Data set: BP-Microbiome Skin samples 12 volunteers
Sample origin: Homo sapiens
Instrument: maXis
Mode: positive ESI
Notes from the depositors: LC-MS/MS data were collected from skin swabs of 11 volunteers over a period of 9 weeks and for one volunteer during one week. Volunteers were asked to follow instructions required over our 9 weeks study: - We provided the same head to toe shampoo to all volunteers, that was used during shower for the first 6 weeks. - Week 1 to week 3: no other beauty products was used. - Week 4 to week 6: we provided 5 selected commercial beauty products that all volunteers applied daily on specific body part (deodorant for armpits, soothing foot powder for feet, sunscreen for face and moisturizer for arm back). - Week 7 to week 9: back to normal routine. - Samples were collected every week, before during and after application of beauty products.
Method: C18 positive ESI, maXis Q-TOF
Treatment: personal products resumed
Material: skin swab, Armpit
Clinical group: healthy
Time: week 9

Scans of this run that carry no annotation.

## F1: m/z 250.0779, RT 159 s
mz,intensity
231.126,62
219.024,77
208.972,67
194.041,62
189.097,80
189.050,73
184.060,100
172.030,62
139.076,58
133.046,55
127.048,63
117.106,82
111.083,77
97.026,73

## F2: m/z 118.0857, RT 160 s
mz,intensity
118.087,100
79.943,14

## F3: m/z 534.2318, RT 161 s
mz,intensity
482.185,29
459.139,32
451.179,46
389.076,33
297.109,39
285.143,34
284.150,32
271.100,100
251.124,29
245.031,29
179.067,39
170.067,29
137.060,29
130.102,32

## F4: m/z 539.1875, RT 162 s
mz,intensity
539.186,100
491.126,28
474.818,25
457.173,29
449.087,31
313.224,27
298.107,27
293.018,26
236.992,26
213.113,28
209.113,26
178.026,23
174.991,26
133.969,23

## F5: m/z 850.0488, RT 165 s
mz,intensity
850.047,35
808.004,100
778.186,31
747.974,32
680.173,26
679.018,29
612.967,26
437.086,25
368.243,31
361.148,26
287.997,30
251.976,28
246.915,25
224.090,31

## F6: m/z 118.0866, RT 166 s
mz,intensity
118.086,100
117.094,3
117.070,11
116.969,14

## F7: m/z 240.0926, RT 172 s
mz,intensity
240.093,100
229.970,33
223.121,37
207.134,45
195.120,28
177.112,43
176.074,45
147.118,24
145.107,37
111.084,53
99.047,33
89.057,29
83.059,38
80.953,28

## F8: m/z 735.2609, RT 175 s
mz,intensity
735.256,100
663.136,30
473.191,45
464.136,30
455.169,33
407.005,30
401.175,30
393.113,31
351.109,30
346.964,36
340.071,39
292.124,38
277.995,65
231.092,30

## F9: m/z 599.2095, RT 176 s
mz,intensity
599.213,61
580.119,37
569.187,34
523.181,42
514.920,40
405.190,37
385.129,39
375.049,37
205.045,100
195.066,39
193.084,34
181.046,51
107.086,41
84.042,42

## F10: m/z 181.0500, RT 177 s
mz,intensity
181.051,100
176.021,38
163.043,35
157.971,22
155.069,44
154.060,27
153.060,38
139.090,46
128.980,4
111.049,45
80.949,28

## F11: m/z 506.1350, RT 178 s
mz,intensity
506.134,100
502.906,17
498.507,29
461.144,21
444.151,22
415.066,18
386.222,27
386.097,18
323.078,21
251.963,22
207.125,18
133.103,20
112.089,20
109.062,18

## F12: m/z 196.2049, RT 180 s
mz,intensity
196.208,100
177.954,40
177.054,34
169.132,45
133.084,41
114.127,50
110.061,38

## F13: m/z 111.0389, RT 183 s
mz,intensity
100.029,48
99.017,94
97.028,100
87.006,62
79.016,14

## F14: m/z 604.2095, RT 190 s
mz,intensity
604.210,100
557.167,30
520.175,28
491.246,31
442.152,48
441.145,38
440.088,41
439.146,30
373.142,28
333.033,40
319.125,33
197.081,32
185.044,53
167.071,31

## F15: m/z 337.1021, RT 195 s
mz,intensity
337.099,89
335.195,86
318.240,92
303.180,88
285.056,78
279.116,71
243.137,62
229.129,66
191.144,100
181.057,69
145.119,85
133.091,80
108.051,86
97.024,62

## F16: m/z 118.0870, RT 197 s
mz,intensity
118.086,100
100.023,12

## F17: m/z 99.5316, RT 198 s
mz,intensity
99.530,100
88.026,79

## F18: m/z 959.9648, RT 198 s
mz,intensity
959.970,100
816.363,49
801.572,41
789.707,35
783.173,42
604.042,33
551.089,43
545.034,38
417.154,41
345.123,39
326.111,33
323.163,41
233.076,33
154.092,46

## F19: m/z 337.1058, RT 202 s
mz,intensity
337.103,100
331.207,36
320.300,50
319.200,52
305.129,34
301.155,44
274.311,48
215.042,34
199.018,32
192.105,40
167.073,53
152.026,32
111.123,31
101.058,33

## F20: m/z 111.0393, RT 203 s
mz,intensity
99.014,100
97.028,53
96.011,83
88.023,75

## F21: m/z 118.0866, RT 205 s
mz,intensity
118.088,100
100.998,29

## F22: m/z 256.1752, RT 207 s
mz,intensity
247.921,15
241.138,30
239.154,100
238.117,26
219.221,37
219.136,60
211.144,44
205.071,5
176.980,31
152.017,18
149.991,36
123.115,42
89.062,54

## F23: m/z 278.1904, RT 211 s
mz,intensity
243.140,64
240.913,82
234.139,69
225.091,100
219.139,81
214.136,91
205.108,87
203.083,58
189.070,78
187.142,63
131.085,91
121.105,66
117.065,87
109.097,91

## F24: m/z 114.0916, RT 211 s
mz,intensity
114.092,100
114.057,23
113.074,35
113.031,16

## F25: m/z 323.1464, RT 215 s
mz,intensity
323.148,100
321.186,14
305.129,14
285.734,14
282.942,15
281.162,15
278.220,12
177.049,17
167.106,11
141.088,13
125.037,19
122.142,16
121.059,12
97.098,11

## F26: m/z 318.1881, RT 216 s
mz,intensity
308.115,45
284.160,40
267.197,35
265.176,40
228.125,31
227.127,71
219.136,56
209.116,51
187.107,34
167.001,46
163.111,37
135.115,31
130.059,50
107.050,100

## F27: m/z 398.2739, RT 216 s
mz,intensity
398.272,100
381.252,14
361.261,14
352.183,13
351.195,15
314.249,13
209.116,14
161.115,14
133.089,15
129.090,23
127.113,17
117.096,17
101.020,13
85.065,15

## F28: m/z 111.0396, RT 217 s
mz,intensity
106.013,48
100.035,76
99.014,73
87.003,100
74.975,62

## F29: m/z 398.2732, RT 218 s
mz,intensity
398.279,100
380.109,43
319.205,46
279.189,45
248.131,46
193.081,57
189.018,51
167.070,49
149.058,43
140.989,54
129.088,42
110.972,52
104.075,46
103.074,60

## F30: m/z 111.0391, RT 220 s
mz,intensity
108.539,50
99.529,46
98.511,100
92.940,44
90.526,51
90.022,25
88.284,15
79.020,48

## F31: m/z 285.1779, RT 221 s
mz,intensity
285.180,100
283.169,99
283.015,39
268.156,47
262.918,48
251.164,48
241.114,39
217.081,40
209.136,50
183.066,41
147.077,57
139.107,95
130.048,47
111.121,53

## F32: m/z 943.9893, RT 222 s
mz,intensity
943.995,100
941.978,36
700.658,32
683.230,30
648.095,37
638.199,30
617.284,76
595.158,32
563.203,45
543.295,36
507.150,36
285.109,37
137.058,56
127.110,32

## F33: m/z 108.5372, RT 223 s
mz,intensity
98.513,100
86.949,31

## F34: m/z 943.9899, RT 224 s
mz,intensity
943.990,100
921.432,42
777.121,33
740.148,35
699.159,35
675.354,36
498.484,37
490.206,32
329.249,38
325.106,33
319.059,37
227.741,33
207.097,31
180.074,42

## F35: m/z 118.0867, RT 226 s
mz,intensity
118.288,7
118.113,17
118.087,100
117.093,12

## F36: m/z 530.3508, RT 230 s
mz,intensity
530.353,100
526.989,47
515.195,45
483.146,47
431.155,47
377.154,47
307.160,54
294.128,53
274.997,51
241.009,46
239.106,60
147.097,54
143.107,50
103.074,52

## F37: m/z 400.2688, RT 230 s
mz,intensity
400.269,100
394.782,38
381.261,42
366.319,51
346.247,42
337.207,40
280.157,50
277.044,38
228.120,48
197.152,43
159.137,43
111.085,39
103.076,57
89.060,54

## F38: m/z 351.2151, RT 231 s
mz,intensity
351.211,100
345.082,5
324.935,44
324.158,50
294.975,44
239.130,40
232.170,42
212.041,12
180.066,27
175.107,38
161.059,34
109.068,26

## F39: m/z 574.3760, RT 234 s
mz,intensity
574.380,100
555.310,23
518.308,27
440.038,37
397.227,30
297.122,30
295.166,25
239.075,33
235.092,29
225.079,29
216.066,40
205.119,27
161.122,37
145.107,28

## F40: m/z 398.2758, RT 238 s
mz,intensity
380.144,46
379.210,41
339.877,42
337.144,44
333.214,55
325.250,50
317.740,55
293.103,41
272.169,45
252.876,41
249.922,43
219.210,42
133.082,63
103.075,100

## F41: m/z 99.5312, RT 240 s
mz,intensity
99.531,100
88.022,87

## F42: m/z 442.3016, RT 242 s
mz,intensity
442.304,100
425.125,37
410.127,37
385.246,31
370.256,42
355.237,32
342.120,32
340.034,34
251.175,36
140.065,31
111.043,37
109.062,31
104.080,36
103.073,72

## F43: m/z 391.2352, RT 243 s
mz,intensity
374.243,79
373.289,100
373.219,89
373.154,87
371.221,56
312.191,74
277.077,69
262.117,64
245.137,91
231.120,84
217.150,59
191.142,62
150.026,79
149.022,79

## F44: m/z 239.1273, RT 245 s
mz,intensity
239.130,68
221.124,21
195.123,41
193.087,21
181.087,39
164.075,52
163.076,100
133.089,27
105.030,34

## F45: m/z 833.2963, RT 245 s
mz,intensity
833.288,100
831.273,86
627.233,44
427.277,56
427.095,53
426.134,48
417.154,40
416.866,39
349.056,49
335.198,61
319.934,39
265.099,46
265.031,59
256.123,40

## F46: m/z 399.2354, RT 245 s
mz,intensity
399.233,100
389.209,45
363.175,33
359.235,52
343.231,33
328.910,38
309.170,32
289.128,55
271.150,36
194.146,51
193.095,43
173.135,34
123.117,49
123.079,60

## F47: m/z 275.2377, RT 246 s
mz,intensity
262.303,5
259.212,51
258.221,41
257.223,100
250.932,35
239.155,42
231.117,29
203.179,30
201.172,30
175.143,54
147.120,42
95.091,60

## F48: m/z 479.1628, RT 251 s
mz,intensity
479.161,49
463.162,22
461.147,26
445.246,20
444.149,29
443.141,100
327.173,19
277.183,19
267.106,20
245.143,27
189.112,18
164.918,18
142.943,18
125.063,18

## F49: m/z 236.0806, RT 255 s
mz,intensity
236.081,100
229.078,43
221.778,4
211.003,41
169.982,35
163.086,33
155.069,35
150.045,38
141.020,38

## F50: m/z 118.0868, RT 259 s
mz,intensity
118.492,3
118.234,9
118.107,16
118.086,100
117.966,17

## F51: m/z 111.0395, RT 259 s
mz,intensity
111.043,38
109.039,45
99.014,70
97.028,59
96.008,59
88.025,100
87.003,69

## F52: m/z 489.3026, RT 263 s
mz,intensity
487.297,71
486.213,70
471.864,82
431.188,63
331.254,78
303.118,60
301.173,71
295.244,56
265.144,59
243.034,79
222.050,70
209.116,100
133.089,81
99.077,64

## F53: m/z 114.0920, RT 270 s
mz,intensity
114.331,5
114.195,7
114.092,100
114.063,8
113.063,19

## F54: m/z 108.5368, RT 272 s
mz,intensity
99.299,10
98.511,100
93.057,54
88.026,54

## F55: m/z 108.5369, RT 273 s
mz,intensity
98.512,100
90.522,29
89.506,29
79.581,3

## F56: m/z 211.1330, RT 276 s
mz,intensity
196.018,21
195.117,33
193.129,45
182.067,39
177.094,64
175.113,52
157.023,34
149.063,100

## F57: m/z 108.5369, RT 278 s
mz,intensity
98.512,100
97.028,18
87.005,23

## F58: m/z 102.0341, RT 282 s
mz,intensity
97.028,68
97.006,49
91.037,61
88.022,100

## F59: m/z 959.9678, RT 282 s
mz,intensity
959.964,100
871.748,53
746.713,53
670.940,48
630.554,47
513.153,47
430.116,44
427.144,47
411.006,55
403.077,45
367.107,54
357.091,49
207.060,49
173.080,45

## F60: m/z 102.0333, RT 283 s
mz,intensity
97.029,57
88.121,10
88.022,100
87.987,44
87.897,13
84.957,34
79.017,50

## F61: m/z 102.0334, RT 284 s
mz,intensity
100.031,20
99.026,39
97.027,100
94.042,15
88.024,77
84.961,38
79.018,48

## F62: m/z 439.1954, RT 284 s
mz,intensity
437.277,72
403.060,100
399.922,65
377.197,61
345.101,59
329.188,66
289.172,84
285.875,60
281.042,57
266.087,65
185.105,83
175.031,62
142.936,57
111.047,61

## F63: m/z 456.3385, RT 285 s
mz,intensity
441.277,37
441.165,41
415.151,44
405.226,55
395.284,59
373.238,47
364.127,62
337.101,47
280.952,41
231.168,44
210.115,100
183.064,56
163.071,41
95.087,62

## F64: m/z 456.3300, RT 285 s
mz,intensity
456.331,100
437.302,22
429.864,22
416.991,17
416.906,18
409.065,19
367.660,23
330.874,20
256.069,20
253.217,28
220.052,17
189.152,17
123.121,21
107.086,18

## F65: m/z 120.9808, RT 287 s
mz,intensity
102.971,27
102.035,45
100.031,45
91.878,17
88.020,44
84.964,100

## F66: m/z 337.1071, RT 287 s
mz,intensity
337.104,100
319.287,25
317.170,22
315.169,17
307.160,19
284.150,17
279.103,14
271.098,9
199.097,37
152.102,20
145.121,8
136.974,12
127.074,25

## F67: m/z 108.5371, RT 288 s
mz,intensity
105.868,9
105.518,49
98.512,100
91.149,15
89.504,34
75.885,4

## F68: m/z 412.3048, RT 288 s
mz,intensity
412.305,100
410.278,9
379.265,8
359.243,8
300.917,8
240.944,9
239.130,11
215.173,10
165.205,10
165.095,9
144.122,9
141.095,9
137.095,8
94.130,9

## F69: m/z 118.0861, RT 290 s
mz,intensity
118.086,100
102.049,16

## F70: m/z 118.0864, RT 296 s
mz,intensity
118.086,100
112.436,12

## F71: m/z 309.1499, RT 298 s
mz,intensity
246.955,54
245.184,52
244.092,100
236.084,79
216.115,62
212.852,64
209.113,56
206.120,62
171.080,62
162.067,67
137.055,68
131.051,53
105.072,74
91.056,90

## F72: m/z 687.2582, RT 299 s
mz,intensity
687.262,100
654.269,72
572.479,43
572.208,45
540.814,42
529.278,57
527.295,63
381.203,42
369.090,45
289.233,48
289.114,47
269.173,58
200.083,48
140.072,84

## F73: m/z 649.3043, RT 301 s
mz,intensity
649.308,50
631.273,34
609.144,33
606.272,34
445.174,41
433.197,34
353.131,44
295.128,37
270.179,34
243.165,39
218.058,33
155.111,41
155.067,100
140.072,41

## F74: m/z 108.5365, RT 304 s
mz,intensity
99.646,9
98.508,30
97.522,33
87.009,100

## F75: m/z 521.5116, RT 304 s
mz,intensity
519.332,100
519.003,35
482.971,45
461.300,31
385.204,41
383.212,43
336.875,33
284.050,37
267.197,37
247.174,33
195.959,36
166.067,37
105.072,35
95.008,54

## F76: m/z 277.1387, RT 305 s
mz,intensity
277.140,100
258.259,26
233.136,40
233.073,47
218.108,33
193.875,4
191.142,10
183.034,19
157.085,40
151.082,37
116.033,40
109.106,32

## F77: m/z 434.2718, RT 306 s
mz,intensity
406.219,66
379.211,61
367.244,58
366.137,80
350.249,68
346.883,57
298.141,74
293.181,86
218.877,84
180.104,68
151.072,78
143.067,85
142.086,95
97.065,100

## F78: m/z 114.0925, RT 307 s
mz,intensity
114.092,100
91.041,29

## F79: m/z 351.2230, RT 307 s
mz,intensity
351.220,100
335.191,34
326.959,45
325.028,52
310.938,36
308.912,25
307.254,23
294.077,34
283.240,25
249.078,47
221.118,32
182.089,39
121.065,32
109.099,37

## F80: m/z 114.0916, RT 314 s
mz,intensity
114.092,100
98.206,5

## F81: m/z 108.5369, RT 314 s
mz,intensity
98.943,38
98.017,97
97.077,17
97.032,89
96.010,100
87.000,53

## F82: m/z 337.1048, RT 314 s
mz,intensity
337.109,100
335.286,31
335.213,41
321.222,20
319.283,21
302.226,27
295.217,29
278.890,40
275.175,37
267.148,27
260.930,24
204.022,22
188.917,25
80.951,22

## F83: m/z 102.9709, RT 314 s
mz,intensity
99.531,54
97.030,47
88.024,100
79.017,44

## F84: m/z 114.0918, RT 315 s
mz,intensity
114.092,100
81.804,2

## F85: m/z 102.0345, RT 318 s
mz,intensity
100.033,78
88.037,100
88.022,84
84.957,58
82.020,74
79.018,96

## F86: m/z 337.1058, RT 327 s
mz,intensity
335.218,71
323.217,57
318.137,48
317.198,41
315.158,87
309.146,68
308.862,91
275.207,57
223.059,38
208.188,30
199.147,36
173.098,49
167.114,100
161.137,83

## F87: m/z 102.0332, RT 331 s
mz,intensity
88.023,100
79.018,44

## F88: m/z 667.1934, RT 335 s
mz,intensity
597.406,15
537.274,16
471.191,14
354.086,15
353.078,100
351.963,16
337.101,31
336.029,16
313.963,13
282.016,17
274.278,17
237.044,15
235.099,18
184.838,15

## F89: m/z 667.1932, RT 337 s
mz,intensity
650.146,17
615.470,19
470.247,16
425.121,19
361.242,15
356.910,21
354.256,15
354.125,22
354.087,17
353.112,18
353.077,100
339.115,15
337.106,24
269.160,16

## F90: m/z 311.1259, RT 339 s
mz,intensity
311.122,100
309.125,23
295.190,29
294.220,33
293.216,48
293.178,35
239.182,19
222.984,21
183.101,44
178.783,22
150.138,51
145.114,42
142.942,58
88.084,36

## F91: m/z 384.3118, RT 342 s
mz,intensity
384.306,100
382.302,27
369.270,58
367.275,26
356.178,27
325.279,27
325.230,28
324.215,25
297.242,30
228.231,31
192.113,28
114.057,28
113.071,25
111.081,25
